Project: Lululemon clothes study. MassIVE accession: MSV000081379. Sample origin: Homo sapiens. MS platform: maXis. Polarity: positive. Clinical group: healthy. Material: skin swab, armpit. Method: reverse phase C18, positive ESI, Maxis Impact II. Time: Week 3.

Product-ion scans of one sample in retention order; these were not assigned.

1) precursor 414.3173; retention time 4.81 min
strong (>30%): 412.302 414.322
medium (5-30%): 85.027 111.115 129.057 184.049 184.097 187.148 223.173 241.148 253.211 261.150 261.189 317.217 321.257 335.219 340.264 397.264

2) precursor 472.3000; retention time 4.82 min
strong (>30%): 339.339 369.185 397.355 414.385 454.395 455.399 460.382 469.399 469.900 470.388
medium (5-30%): 92.076 101.081 127.103 189.093 283.267 351.306 453.358 459.844

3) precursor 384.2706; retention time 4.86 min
strong (>30%): 99.066 123.144 127.093 166.106 167.140 181.196 195.166 196.169 223.217 255.300 273.257 274.249 282.172 301.222 307.253 351.261 367.337 382.280

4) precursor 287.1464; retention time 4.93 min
strong (>30%): 113.059
medium (5-30%): 114.064 115.041 115.064 123.078 149.088 175.109 184.094 185.055 189.086 202.057 221.068 225.155 235.161 240.104 251.199 255.252 259.152

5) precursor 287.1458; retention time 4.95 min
strong (>30%): 113.060
medium (5-30%): 97.064 101.059 114.063 123.045 133.064 165.126 167.112 195.142 200.966 201.033 201.053 247.085 251.190 253.068 285.114 285.292 287.146

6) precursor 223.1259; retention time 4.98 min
strong (>30%): 202.101 223.126
medium (5-30%): 95.090 119.083 121.030 125.092 145.069 154.092 161.094 164.987 169.038 171.038 173.046 182.090 183.101 191.055 203.089 204.174

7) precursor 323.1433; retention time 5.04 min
strong (>30%): 165.066 321.201 323.145
medium (5-30%): 97.065 121.100 185.114 189.132 193.044 235.106 275.198 276.160 291.138 305.125 321.226
weak (<5%): 116.965

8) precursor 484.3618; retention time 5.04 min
strong (>30%): 484.363
medium (5-30%): 99.081 109.090 125.103 141.138 144.102 167.115 175.148 183.139 221.086 245.191 245.226 255.223 281.248 447.263
weak (<5%): 181.155 296.212 367.185

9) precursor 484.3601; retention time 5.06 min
strong (>30%): 484.364
medium (5-30%): 121.100 125.096 145.049 263.077 281.250 383.129 482.341
weak (<5%): 85.028 97.063 99.081 173.130 247.059 295.222 301.099 311.162 376.137 414.154

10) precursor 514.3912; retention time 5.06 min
strong (>30%): 131.106 189.148 247.193 368.269 497.369 498.372 499.376 514.396
medium (5-30%): 125.099 165.130 218.117 261.104 265.178 282.189 291.217 338.125 339.158 494.251

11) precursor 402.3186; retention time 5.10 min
strong (>30%): 146.035 402.323
medium (5-30%): 85.027 99.039 100.005 109.065 123.111 169.165 209.152 233.223 241.073 269.179 302.241 325.167 325.232 373.212 383.262 395.681

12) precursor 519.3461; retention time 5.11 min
strong (>30%): 519.349
medium (5-30%): 165.070 171.103 222.186 236.137 249.121 251.124 279.204 306.153 326.124 337.255 350.203 364.181 409.089 464.204 473.280 507.514 517.307

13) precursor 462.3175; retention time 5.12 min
strong (>30%): 462.324
medium (5-30%): 93.070 99.082 123.078 144.105 147.118 153.095 155.145 165.093 173.091 173.131 175.141 231.115 239.099 306.156 320.171 403.246 405.263

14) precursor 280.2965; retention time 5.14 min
strong (>30%): 280.300
medium (5-30%): 184.208 263.157
weak (<5%): 95.076 102.897 109.101 111.103 158.073 161.120 169.036 177.118 182.060 243.209 249.234 255.905 263.114 263.214 269.101

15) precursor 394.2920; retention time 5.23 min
strong (>30%): 394.294
medium (5-30%): 93.072 109.065 123.047 123.115 126.057 136.121 167.102 177.051 233.195 253.084 268.263 290.253 333.200 334.210 335.303 360.254 392.275

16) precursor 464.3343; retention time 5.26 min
strong (>30%): 99.081 157.121 215.165 464.332
medium (5-30%): 115.075 137.096 153.093 158.122 159.130 173.114 175.132 203.137 233.174 251.171 285.225 331.251 354.134 462.325

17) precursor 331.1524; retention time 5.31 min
strong (>30%): 148.987 167.000 268.262 331.154
medium (5-30%): 85.086 121.060 121.102 123.107 149.071 149.098 150.992 169.126 197.125 204.086 269.269 270.271 329.264 329.317

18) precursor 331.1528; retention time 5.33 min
strong (>30%): 148.987 331.154
medium (5-30%): 99.077 149.022 149.061 149.987 150.988 166.993 175.133 218.159 261.037 267.105 268.251 268.291 269.262 311.187 315.067 329.316

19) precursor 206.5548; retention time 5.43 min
strong (>30%): 105.033 179.003
medium (5-30%): 100.997 106.036 107.078 175.007 194.972 194.992 196.997 197.017 198.029 204.055

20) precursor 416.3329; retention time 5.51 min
strong (>30%): 416.336
medium (5-30%): 95.051 103.039 105.070 113.064 133.058 144.104 172.866 220.036 227.133 229.153 281.143 327.665 381.320 399.245 408.754 414.202 414.321

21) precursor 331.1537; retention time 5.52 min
strong (>30%): 148.986 149.059
medium (5-30%): 95.082 105.031 113.059 149.991 151.095 159.101 167.012 191.181 224.066 266.178 277.220 279.240 304.076 315.116 329.177 331.154

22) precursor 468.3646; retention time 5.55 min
strong (>30%): 468.369
medium (5-30%): 85.029 95.086 99.077 101.051 124.112 144.103 158.091 161.130 182.074 187.145 237.102 261.115 291.125 308.264 353.145 366.678 449.316

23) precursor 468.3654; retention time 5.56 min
strong (>30%): 468.368
medium (5-30%): 97.101 109.099 117.086 123.118 130.084 145.103 149.134 151.074 175.149 181.099 195.141 209.190 243.150 247.128 289.257 307.261 401.151

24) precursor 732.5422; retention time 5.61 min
strong (>30%): 732.544
medium (5-30%): 99.083 117.092 118.096 139.074 152.111 175.132 176.138 193.141 219.186 227.126 233.173 293.221 301.110 715.529 717.501 729.409 730.533

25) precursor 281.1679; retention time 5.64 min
strong (>30%): 173.049 174.089 203.113 281.169
medium (5-30%): 141.084 145.070 149.107 149.134 173.067 191.049 209.066 220.926 231.092 232.090 235.170 249.104 252.158 263.215

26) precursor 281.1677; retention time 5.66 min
strong (>30%): 174.090 203.109 281.171
medium (5-30%): 85.027 97.104 127.111 145.064 154.072 173.049 176.088 183.120 185.052 209.068 224.125 230.995 249.100 252.134 260.156

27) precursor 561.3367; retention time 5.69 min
strong (>30%): 561.337
medium (5-30%): 81.074 98.064 131.011 175.108 187.105 211.097 211.147 223.124 245.193 251.056 282.145 298.127 303.040 343.211 373.299 466.241 523.326

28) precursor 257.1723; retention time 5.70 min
strong (>30%): 257.175
medium (5-30%): 75.063 79.054 83.048 85.102 95.086 111.081 115.073 133.062 139.111 149.129 163.074 167.091 168.146 169.121 238.169 240.168 241.076

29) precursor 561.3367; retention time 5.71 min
strong (>30%): 190.100 561.336
medium (5-30%): 139.041 153.056 189.042 235.140 313.231 335.278 351.067 352.113 359.117 371.195 391.198 406.112 419.215 489.338 511.023 559.310

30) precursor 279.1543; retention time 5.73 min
strong (>30%): 279.158
medium (5-30%): 117.071 123.042 187.106 202.170 222.103 231.087 231.174 250.095 257.114
weak (<5%): 256.944

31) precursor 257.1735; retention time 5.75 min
strong (>30%): 257.173
medium (5-30%): 85.120 111.078 122.105 123.043 123.104 149.132 157.125 163.074 166.896 207.138 215.025 218.144 220.178 237.908 238.179 239.206 240.990

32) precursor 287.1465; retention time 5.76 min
strong (>30%): 113.060
medium (5-30%): 84.087 92.060 96.085 113.036 114.063 180.074 198.932 200.926 219.000 223.208 224.158 253.176 268.196 269.221 271.172 285.121

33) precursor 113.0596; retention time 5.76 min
strong (>30%): 113.059
medium (5-30%): 113.091

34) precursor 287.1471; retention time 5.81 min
strong (>30%): 113.060
medium (5-30%): 91.054 114.064 125.092 127.109 131.069 135.080 137.131 161.132 163.077 163.097 183.136 190.174 203.136 235.207 253.206 269.198 285.141

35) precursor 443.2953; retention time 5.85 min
strong (>30%): 443.294
medium (5-30%): 91.054 176.115 194.020 197.052 209.110 233.080 267.170 279.956 316.192 325.247 343.180 416.131 423.197 441.155 441.197 441.268 441.341

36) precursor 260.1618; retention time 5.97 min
strong (>30%): 260.163
medium (5-30%): 121.084 145.067 145.098 147.076 148.114 173.057 174.098 183.090 192.066 202.813 203.111 203.824 231.101 232.132 237.040 247.075 249.085

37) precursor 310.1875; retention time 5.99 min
strong (>30%): 174.089 203.110 310.191
medium (5-30%): 88.024 97.101 127.116 151.059 169.046 174.146 191.058 209.149 232.132 251.035 257.195 289.125 289.174 293.023 294.187

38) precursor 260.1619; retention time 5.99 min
strong (>30%): 260.163
medium (5-30%): 121.100 139.106 144.063 145.072 154.080 165.038 165.128 173.078 174.090 185.149 191.061 194.105 201.112 203.114 235.048 247.087 249.099

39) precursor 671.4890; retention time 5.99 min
strong (>30%): 131.106 189.148 603.409
medium (5-30%): 101.101 117.093 121.067 132.110 190.150 192.138 207.158 225.131 247.190 248.192 265.200 357.138 497.779 604.408 635.358

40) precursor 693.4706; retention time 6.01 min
strong (>30%): 693.476
weak (<5%): 131.109 175.146 195.114 267.163 341.285 354.216 384.246 427.278 444.327 621.423 636.383 672.446 690.435 690.526 691.239 691.436 691.471

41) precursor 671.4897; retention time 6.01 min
strong (>30%): 131.106 189.148
medium (5-30%): 117.090 132.109 175.132 190.152 247.189 497.372 603.409 671.489
weak (<5%): 101.094 150.118 157.125 265.201 305.230 407.301 604.416 657.415

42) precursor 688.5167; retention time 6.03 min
strong (>30%): 131.106 688.522
medium (5-30%): 117.091 189.149 247.188 401.200 571.343 666.358 671.492 672.494
weak (<5%): 97.099 115.114 132.110 149.115 235.085 301.135 309.164 347.185

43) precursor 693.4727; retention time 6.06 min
strong (>30%): 693.475
weak (<5%): 81.069 161.135 227.132 241.108 246.125 271.101 302.165 312.175 351.157 365.133 389.260 420.236 447.220 469.323 524.249 690.527 691.383

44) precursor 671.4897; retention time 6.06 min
strong (>30%): 131.107
medium (5-30%): 101.098 115.080 127.136 135.080 151.111 189.149 207.160 214.133 217.145 247.190 251.168 305.240 315.166 366.137 412.309 653.506 668.415

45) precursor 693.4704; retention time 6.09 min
strong (>30%): 365.129 693.475
medium (5-30%): 95.084 125.097 158.131 163.077 261.182 278.076 283.211 347.164 349.235 351.213 352.184 361.260 372.097 386.208 485.320 631.407

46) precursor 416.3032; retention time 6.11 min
strong (>30%): 117.092 175.131 233.173
medium (5-30%): 115.075 118.095 137.108 146.112 159.046 159.141 171.121 176.137 183.093 233.150 291.207 292.226 310.235 367.311 414.354

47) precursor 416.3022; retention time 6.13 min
strong (>30%): 117.091 175.132 233.171
medium (5-30%): 87.046 99.081 119.090 137.103 173.094 176.134 190.128 245.144 311.236 315.194 346.137 382.327 397.196 397.295 398.336

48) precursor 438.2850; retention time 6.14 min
strong (>30%): 438.287
medium (5-30%): 81.034 117.093 175.134 215.151 227.207 233.180 237.153 251.130 266.211 267.011 273.160 310.692 341.267 344.187 345.167 387.214 435.777

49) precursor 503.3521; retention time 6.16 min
strong (>30%): 501.339 503.353
medium (5-30%): 109.099 111.079 121.064 139.076 181.118 209.112 229.183 231.129 243.059 248.209 299.157 365.130 379.222 387.241 401.067 483.334

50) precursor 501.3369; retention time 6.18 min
strong (>30%): 249.186 339.210 501.340
medium (5-30%): 95.045 109.105 131.076 137.131 142.103 145.091 159.116 163.110 189.108 213.118 237.184 253.109 300.160 485.333 499.305

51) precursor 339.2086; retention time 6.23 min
strong (>30%): 203.110 339.212
medium (5-30%): 83.048 133.016 147.021 151.103 173.053 174.093 176.985 187.062 211.063 213.163 232.133 249.100 290.143 307.177 337.104 337.232

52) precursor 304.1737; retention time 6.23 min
strong (>30%): 113.059
medium (5-30%): 113.044 114.063 165.110 275.082 285.249 302.142

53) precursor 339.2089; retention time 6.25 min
strong (>30%): 339.211
medium (5-30%): 165.087 174.087 194.100 202.102 203.112 204.106 231.093 231.120 232.131 247.082 249.100 260.137 261.160 289.140 307.130 310.190 337.105

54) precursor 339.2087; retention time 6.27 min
strong (>30%): 203.109 339.210
medium (5-30%): 144.073 173.047 174.090 232.130 245.048 245.110 248.213 250.099 275.152 283.162 291.192 301.179 307.147 316.143 318.146 337.100

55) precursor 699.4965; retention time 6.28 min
strong (>30%): 157.121 175.130 215.164 273.203 639.464
medium (5-30%): 99.080 158.119 216.169 235.185 291.213 299.195 325.020 339.166 367.271 483.357 561.399 562.400 640.472

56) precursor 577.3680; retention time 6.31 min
strong (>30%): 577.372
medium (5-30%): 249.183 289.184 298.173 424.205 443.178 501.386 575.372
weak (<5%): 95.082 207.170 275.159 277.147 298.693 350.169 383.922 412.171 451.331 477.256

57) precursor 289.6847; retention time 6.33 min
strong (>30%): 98.106 116.972 165.082 173.048 174.093 203.114 205.107 231.084 231.138 232.132 249.101 255.262 261.095 289.685
medium (5-30%): 223.080 227.198 247.085 275.152

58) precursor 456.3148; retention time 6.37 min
strong (>30%): 117.091 175.133
medium (5-30%): 81.032 99.081 115.072 118.092 153.085 157.101 162.112 171.116 176.139 233.172 252.188 273.197 291.218 389.241 429.284 454.324

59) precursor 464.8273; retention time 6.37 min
strong (>30%): 117.092 145.103 174.094 175.133 215.143 233.179 331.206 389.256 429.281 463.290
medium (5-30%): 81.031 115.078 192.130 203.109 220.072 249.168 271.097 281.167

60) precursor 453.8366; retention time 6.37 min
strong (>30%): 117.091 175.133
medium (5-30%): 81.031 101.095 115.073 118.090 119.092 185.188 211.104 231.169 233.132 233.178 234.177 251.187 291.220 309.242 313.200 389.246

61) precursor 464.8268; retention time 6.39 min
strong (>30%): 117.091 157.103 169.020 175.135 175.165 186.122 223.125 244.177 252.154 281.177 300.254 310.183 386.294 445.361 447.299 448.307 462.437 463.303

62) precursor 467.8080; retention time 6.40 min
strong (>30%): 467.808
medium (5-30%): 101.099 115.112 117.093 118.092 161.143 175.138 219.204 233.165 233.190 261.121 273.164 329.194 385.336 432.738 437.182 448.295 465.311

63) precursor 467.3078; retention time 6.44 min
strong (>30%): 133.087 283.153 331.217 467.308
medium (5-30%): 77.064 181.091 291.216 313.195 315.169 335.132 352.677 353.204 367.230 387.245 428.241 451.322 460.165 465.219

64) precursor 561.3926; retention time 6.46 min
strong (>30%): 559.378 561.396
weak (<5%): 163.072 180.117 233.204 235.252 240.119 241.160 271.169 321.168 333.203 349.036 380.332 407.212 531.330 541.426 545.511 559.559

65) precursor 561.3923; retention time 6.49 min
strong (>30%): 559.380 561.398
medium (5-30%): 91.052 109.101 219.133 227.126 235.088 269.176 308.743 309.286 341.157 347.213 357.221 360.919 375.200 447.275 526.111 544.292

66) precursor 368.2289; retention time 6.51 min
strong (>30%): 368.231
medium (5-30%): 99.081 119.079 157.120 173.048 174.090 194.111 203.110 209.066 231.090 231.123 232.130 234.124 252.144 269.009 289.132 347.180 352.221

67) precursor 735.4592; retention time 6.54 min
strong (>30%): 735.464
medium (5-30%): 223.149 243.165 257.251 275.142 291.189 325.139 365.149 368.239 377.222 377.723 379.209 403.244 440.206 440.686 539.277 732.545 733.537

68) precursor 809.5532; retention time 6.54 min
strong (>30%): 809.556
weak (<5%): 117.090 131.108 223.128 225.143 247.175 328.220 350.180 369.229 433.301 437.053 563.378 618.414 648.435 751.512 795.457 805.602 806.617

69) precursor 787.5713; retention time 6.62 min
strong (>30%): 131.106 189.148 305.240
medium (5-30%): 102.097 117.090 159.137 173.117 176.139 219.184 265.200 291.219 349.249 363.110 494.326 587.720 602.517 699.190 787.563

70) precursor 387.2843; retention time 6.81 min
strong (>30%): 81.031 99.082 117.091 157.120 175.131 233.175
medium (5-30%): 87.047 115.075 135.105 158.127 159.138 173.117 176.134 215.162 234.177 291.212 367.262 371.238

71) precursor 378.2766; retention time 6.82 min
strong (>30%): 99.081 101.096 117.090 175.130
medium (5-30%): 87.044 107.068 115.076 117.107 118.094 157.120 183.209 233.172 291.199 292.223 313.101 349.247 349.268 350.262

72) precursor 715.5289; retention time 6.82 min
strong (>30%): 115.112 173.153 231.196 655.498 656.508
medium (5-30%): 101.095 115.096 117.089 173.206 174.156 175.132 191.164 233.172 249.205 289.236 307.248 309.226 365.285

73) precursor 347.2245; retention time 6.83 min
strong (>30%): 203.112 347.227
medium (5-30%): 173.051 174.091 204.116 229.072 230.137 231.090 232.131 249.096 271.123 289.124 289.144 307.139 307.177 308.148 318.213 331.262

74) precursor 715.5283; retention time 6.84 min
strong (>30%): 115.112 173.155 231.195 655.498 656.500
medium (5-30%): 117.090 174.157 175.133 191.164 232.198 249.207 289.238 307.244 347.284 349.265 367.269 465.342 657.505
